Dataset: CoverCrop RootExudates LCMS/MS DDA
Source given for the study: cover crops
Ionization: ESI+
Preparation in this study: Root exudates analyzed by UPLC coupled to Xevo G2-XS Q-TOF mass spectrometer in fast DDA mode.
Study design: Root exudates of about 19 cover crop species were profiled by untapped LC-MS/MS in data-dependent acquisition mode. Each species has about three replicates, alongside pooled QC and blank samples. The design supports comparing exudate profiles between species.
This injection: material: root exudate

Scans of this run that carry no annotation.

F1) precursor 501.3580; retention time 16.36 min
ions = {317.1952: 100, 491.8411: 92, 251.1271: 83, 247.0537: 75, 295.1665: 75, 349.1989: 75}

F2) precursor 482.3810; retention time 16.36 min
ions = {441.3016: 100, 442.3044: 28, 133.0908: 20, 283.1797: 16, 90.0701: 11, 133.0975: 8, 186.1313: 7, 337.0890: 6, 212.9793: 5}

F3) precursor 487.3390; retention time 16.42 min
ions = {158.9632: 100, 231.9845: 94, 206.1299: 72, 204.1069: 62}

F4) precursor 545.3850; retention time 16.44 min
ions = {444.9563: 100, 217.0755: 56, 239.0699: 51, 174.9677: 46, 262.0802: 46, 252.0569: 44, 259.0979: 44, 341.9547: 44}

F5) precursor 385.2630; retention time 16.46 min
ions = {179.0783: 100, 205.0929: 43, 213.0338: 33, 259.1196: 30, 369.1061: 24, 162.0161: 21, 189.0206: 21, 214.9805: 21, 265.1352: 21, 302.1389: 21}

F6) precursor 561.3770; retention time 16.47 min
ions = {96.9274: 100, 251.0054: 64, 290.0648: 61, 393.2143: 41, 341.0096: 39, 133.0883: 34, 439.8114: 31, 226.9542: 30}

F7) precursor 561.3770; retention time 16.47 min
ions = {561.3698: 100, 195.1378: 91, 277.6990: 53, 180.0986: 34, 231.1098: 34, 123.0409: 31, 289.1375: 31, 323.1620: 31, 347.1907: 31, 437.8199: 31}

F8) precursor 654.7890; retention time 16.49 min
ions = {654.7898: 100, 495.1226: 54, 120.9891: 41, 367.0734: 38, 381.9493: 34, 381.1465: 32, 475.0324: 32, 486.2279: 32, 190.0581: 28, 519.9832: 28, 636.4750: 28, 545.9791: 26, 296.9900: 24}

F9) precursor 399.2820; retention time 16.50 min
ions = {399.2856: 100, 208.1027: 44, 245.0906: 39, 311.0738: 37, 341.2602: 35, 271.1905: 34, 315.1961: 34, 271.1613: 30}

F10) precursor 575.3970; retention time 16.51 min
ions = {369.9868: 100, 217.0902: 68, 226.9447: 47, 228.9549: 39, 245.1097: 32, 208.8797: 29, 212.9743: 29, 227.0662: 29, 287.0169: 27, 309.1064: 27}

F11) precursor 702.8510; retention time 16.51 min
ions = {226.9516: 100, 362.9286: 64, 362.9176: 27, 294.9368: 18, 551.5301: 16, 430.9389: 14, 430.9250: 12, 355.1532: 9, 294.9510: 6, 363.0335: 6, 431.8561: 6, 337.0149: 5, 244.9235: 5, 295.9455: 5, 332.9278: 5, 447.2882: 5, 158.9594: 5, 430.9065: 5, 382.1383: 4}

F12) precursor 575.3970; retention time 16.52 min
ions = {441.0218: 100, 226.9579: 56, 244.9475: 39, 226.9484: 37, 255.9819: 35, 530.0812: 35, 219.9143: 33, 232.9732: 33}

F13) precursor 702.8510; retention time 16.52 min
ions = {362.9277: 100, 226.9524: 83, 430.9164: 46, 294.9298: 14, 311.1117: 14, 226.9651: 13, 363.9135: 8, 227.9624: 7, 311.9184: 6, 243.9505: 6, 363.9254: 6, 431.9156: 5, 369.0825: 5, 498.9020: 5, 587.4636: 5, 654.4039: 5, 680.8101: 5, 567.4614: 4, 242.9343: 4, 243.9378: 4, 457.0223: 4}

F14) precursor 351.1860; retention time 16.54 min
ions = {270.0603: 100, 270.0734: 33, 269.0640: 17, 213.0053: 17, 229.0300: 12, 148.0880: 9, 269.0770: 8, 268.0602: 7, 253.0401: 7, 305.1664: 7, 227.9693: 6, 160.0781: 6, 124.9948: 6, 212.0109: 4, 194.9919: 4, 223.9711: 4, 142.9948: 4, 228.0255: 4, 295.0665: 4, 310.0897: 4, 312.7036: 4, 291.1542: 4, 195.1276: 4, 210.0120: 4, 91.0537: 3, 155.8892: 3, 278.1483: 3, 150.0566: 3}

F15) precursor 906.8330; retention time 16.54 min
ions = {498.9076: 100, 430.9233: 64, 430.9063: 59, 634.8782: 58, 362.9345: 52, 702.8693: 44, 566.8906: 42, 566.9072: 27, 566.8741: 26, 498.8818: 25, 702.8956: 16, 490.8817: 13, 634.8568: 12, 226.9547: 11, 703.8756: 9, 355.0725: 9, 242.9309: 8, 514.8558: 8, 550.8441: 8, 702.7572: 8, 567.8996: 8, 216.9237: 7, 718.8508: 7, 770.8494: 7, 703.7004: 7, 846.7887: 6, 424.8966: 6, 408.3297: 6}

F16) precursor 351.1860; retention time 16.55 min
ions = {270.0603: 100, 269.0649: 21, 229.0339: 11, 212.0081: 10, 213.0017: 7, 268.0621: 6}

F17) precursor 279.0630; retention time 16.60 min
ions = {201.0465: 100, 202.0518: 12, 171.0406: 4}

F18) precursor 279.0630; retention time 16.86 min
ions = {201.0473: 100, 202.0506: 14}

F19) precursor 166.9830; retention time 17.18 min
ions = {84.9633: 100, 84.9578: 45, 133.0135: 16, 80.9428: 4}

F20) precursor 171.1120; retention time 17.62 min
ions = {89.9409: 100, 71.9289: 71, 72.9378: 25, 89.9482: 25, 86.0261: 24, 72.9328: 22, 71.9360: 21, 88.9534: 18, 112.9597: 17, 72.0491: 14, 72.9458: 12, 88.9835: 7, 88.9788: 7, 66.9367: 7}

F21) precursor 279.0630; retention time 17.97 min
ions = {201.0473: 100, 202.0534: 13}

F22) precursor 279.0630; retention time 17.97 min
ions = {201.0464: 100, 201.0548: 27, 202.0497: 11}

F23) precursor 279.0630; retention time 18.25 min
ions = {201.0463: 100, 173.0623: 4, 202.0554: 4}

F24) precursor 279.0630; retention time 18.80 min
ions = {201.0459: 100, 202.0477: 10, 173.0546: 3, 183.0442: 3}

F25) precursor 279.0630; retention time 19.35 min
ions = {201.0470: 100, 202.0506: 6}

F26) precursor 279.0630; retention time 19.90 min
ions = {201.0470: 100, 202.0517: 10}
